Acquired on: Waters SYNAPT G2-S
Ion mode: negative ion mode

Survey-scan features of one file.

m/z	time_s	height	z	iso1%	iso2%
200.986	298	3.2e3	-	-	-
308.027	298	3.1e3	-	-	-
181.050	299	3.1e4	-	-	-
244.976	299	1.3e4	1	11	-
783.119	299	1.2e4	1	32	-
478.031	299	1.2e4	1	20	-
160.040	299	1.1e4	1	11	-
165.020	299	9.6e3	1	13	-
204.030	299	5.3e3	-	-	-
513.017	299	3.8e3	1	38	-
514.997	299	3.4e3	-	-	-
121.029	299	3.3e3	-	-	-
634.051	300	2.6e4	1	29	12
720.088	300	1.4e4	1	36	22
656.033	300	8.0e3	1	26	-
500.980	300	6.6e3	-	-	-
269.034	300	6.2e3	-	-	-
693.143	300	4.5e3	1	42	-
754.001	300	3.4e3	1	39	-
650.025	300	3.1e3	-	-	-
775.985	300	3.1e3	-	-	-
187.007	301	1.9e4	1	9	5
730.163	301	1.9e4	1	33	22
107.049	301	1.7e4	1	10	-
245.097	301	8.7e3	1	15	-
992.962	301	7.9e3	1	42	28
754.948	301	7.7e3	1	30	24
425.077	301	4.0e3	-	-	-
318.029	301	4.0e3	1	25	-
260.024	301	3.9e3	-	-	-
218.997	301	3.6e3	-	-	-
1008.935	301	3.2e3	1	50	41
500.959	302	2.9e4	1	19	22
506.967	302	1.3e4	1	21	13
604.935	302	1.1e4	1	24	23
215.997	302	1.0e4	1	9	-
372.929	302	7.0e3	-	-	-
858.923	302	6.4e3	1	26	31
760.955	302	3.6e3	1	28	-
874.897	302	3.1e3	1	33	30
252.979	303	2.4e4	1	10	4
652.127	303	9.3e3	1	31	-
426.979	303	8.1e3	-	-	-
494.073	303	6.8e3	1	20	-
208.988	303	5.8e3	-	-	-
579.149	303	4.3e3	-	-	-
752.157	303	4.1e3	1	37	17
528.949	303	3.9e3	-	-	-
276.062	303	3.8e3	-	-	-
626.916	303	3.8e3	-	-	-
522.941	303	3.6e3	1	23	-
268.953	303	3.4e3	-	-	-
347.093	304	1.1e4	1	22	-
328.068	304	4.4e3	-	-	-
541.206	306	1.2e4	1	30	-
541.113	306	6.2e3	1	12	-
234.016	306	4.6e3	-	-	-
453.097	307	1.4e4	1	26	10
719.979	307	1.0e4	1	35	21
481.964	307	9.6e3	1	23	20
309.107	307	9.0e3	1	17	-
487.973	307	7.9e3	1	22	-
593.075	307	6.5e3	1	30	13
585.940	307	6.5e3	-	-	-
256.029	307	6.1e3	1	13	-
754.218	307	5.8e3	1	41	-
187.108	307	4.1e3	-	-	-
385.093	307	3.8e3	1	29	-
153.055	307	3.7e3	-	-	-
700.984	308	1.5e4	1	26	22
522.119	308	1.1e4	1	24	10
407.075	308	6.8e3	1	19	-
269.115	308	5.7e3	-	-	-
419.066	308	3.4e3	-	-	-
500.137	309	2.1e4	1	26	-
313.094	309	1.1e4	1	17	-
213.023	309	1.1e4	1	12	7
283.130	309	9.0e3	1	16	-
732.226	309	6.8e3	1	24	7
820.934	309	4.4e3	1	28	31
716.958	309	3.3e3	1	42	-
945.238	309	3.3e3	1	53	23
509.104	310	4.8e3	-	-	-
935.975	310	4.7e3	1	44	40
411.111	311	2.2e4	1	20	-
646.105	311	5.6e3	1	33	-
509.079	311	4.1e3	1	25	-
624.122	312	2.0e4	1	28	16
468.005	312	6.2e3	1	22	-
238.075	313	2.2e4	1	11	5
752.127	313	1.4e4	1	32	-
539.115	313	1.1e4	1	22	-
352.105	313	7.5e3	1	20	-
409.045	313	4.0e3	1	18	-
686.897	313	3.4e3	-	-	-
747.169	315	4.6e3	-	-	-
271.988	315	4.0e3	-	-	-
310.043	315	3.4e3	-	-	-
231.033	315	3.4e3	-	-	-
289.087	316	2.5e4	1	14	6
524.081	316	6.1e3	-	-	-
333.949	316	3.9e3	-	-	-
162.839	316	3.7e3	-	-	-
582.920	316	3.4e3	-	-	-
278.070	316	3.2e3	-	-	-
419.066	318	3.6e3	-	-	-
206.979	319	8.7e3	1	10	11
1036.935	319	6.7e3	-	-	-
324.096	319	5.3e3	-	-	-
817.914	319	4.5e3	-	-	-
366.084	319	3.4e3	1	32	-
559.120	320	3.0e4	1	30	14
801.940	320	1.3e4	1	34	-
932.958	320	1.3e4	1	44	-
386.122	320	6.1e3	-	-	-
599.133	320	4.8e3	1	31	-
346.109	320	3.9e3	-	-	-
181.050	321	1.8e4	1	10	-
566.947	321	1.8e4	-	-	-
1152.981	321	6.6e3	1	72	30
1167.953	321	6.2e3	1	52	-
195.070	322	5.2e3	1	11	-
919.986	322	3.4e3	-	-	-
917.987	323	1.4e4	-	-	-
706.155	323	1.0e4	1	37	-
264.091	323	4.0e3	-	-	-
1052.908	323	3.6e3	1	41	-
675.973	323	3.6e3	1	37	-
466.131	324	1.5e4	1	20	9
197.808	324	1.2e4	-	-	-
651.078	324	8.0e3	1	30	19
698.967	324	5.6e3	-	-	-
642.249	324	3.7e3	1	39	-
383.082	326	1.2e4	1	20	-
599.185	326	3.1e3	1	34	-
722.116	327	1.0e4	1	32	22
539.115	327	9.0e3	-	-	-
509.104	327	5.4e3	1	35	-
754.126	327	3.1e3	1	31	-
453.073	328	1.9e4	1	22	-
263.023	328	1.1e4	1	8	-
728.060	328	5.8e3	1	26	18
843.104	329	1.2e4	1	38	16
271.130	329	9.8e3	1	15	-
493.066	329	9.8e3	1	24	-
325.097	329	5.6e3	1	22	-
769.222	329	4.1e3	-	-	-
624.083	329	4.1e3	-	-	-
1078.099	329	3.9e3	1	48	28
423.062	329	3.7e3	-	-	-
1004.217	329	3.4e3	1	36	-
175.025	329	3.2e3	-	-	-
656.162	329	3.1e3	-	-	-
158.082	330	2.1e4	1	11	-
643.208	330	1.0e4	1	34	16
250.987	330	3.3e3	-	-	-
303.073	331	2.6e4	1	13	-
400.137	331	1.2e4	1	22	-
393.075	331	6.8e3	1	17	-
613.149	331	4.2e3	1	40	-
291.019	332	1.4e4	1	13	-
371.100	332	1.1e4	1	21	-
526.012	332	4.5e3	1	30	-
538.066	332	3.5e3	1	33	-
803.939	332	3.3e3	-	-	-
756.114	332	3.2e3	1	35	-
275.024	333	4.6e3	1	23	-
380.012	333	3.5e3	1	20	-
677.138	334	4.9e3	1	36	18
644.137	334	4.8e3	1	38	-
567.949	334	4.0e3	-	-	-
779.274	334	3.1e3	1	38	-
156.066	335	8.8e3	1	8	-
391.060	335	5.0e3	1	20	-
261.092	335	3.1e3	-	-	-
1151.979	336	1.3e4	-	-	-
195.811	336	9.5e3	-	-	-
449.996	336	8.9e3	-	-	-
199.805	336	5.6e3	-	-	-
160.842	336	4.3e3	-	-	-
721.166	336	3.3e3	1	46	-
697.964	337	1.8e4	-	-	-
132.045	337	1.7e4	1	10	-
918.984	337	1.0e4	-	-	-
395.067	337	5.7e3	1	20	-
699.962	337	4.9e3	-	-	-
691.945	338	5.1e3	-	-	-
343.041	338	3.5e3	1	25	-
327.045	338	3.3e3	1	31	-
279.054	338	3.0e3	-	-	-
215.002	339	1.2e4	-	-	-
423.026	339	1.2e4	1	18	11
343.068	339	1.2e4	1	15	5
578.061	339	6.7e3	-	-	-
254.982	339	3.7e3	-	-	-
347.093	340	2.4e4	1	17	7
512.033	340	8.6e3	1	27	-
700.984	340	8.0e3	1	25	16
935.974	340	5.1e3	1	38	28
582.087	340	3.7e3	1	33	21
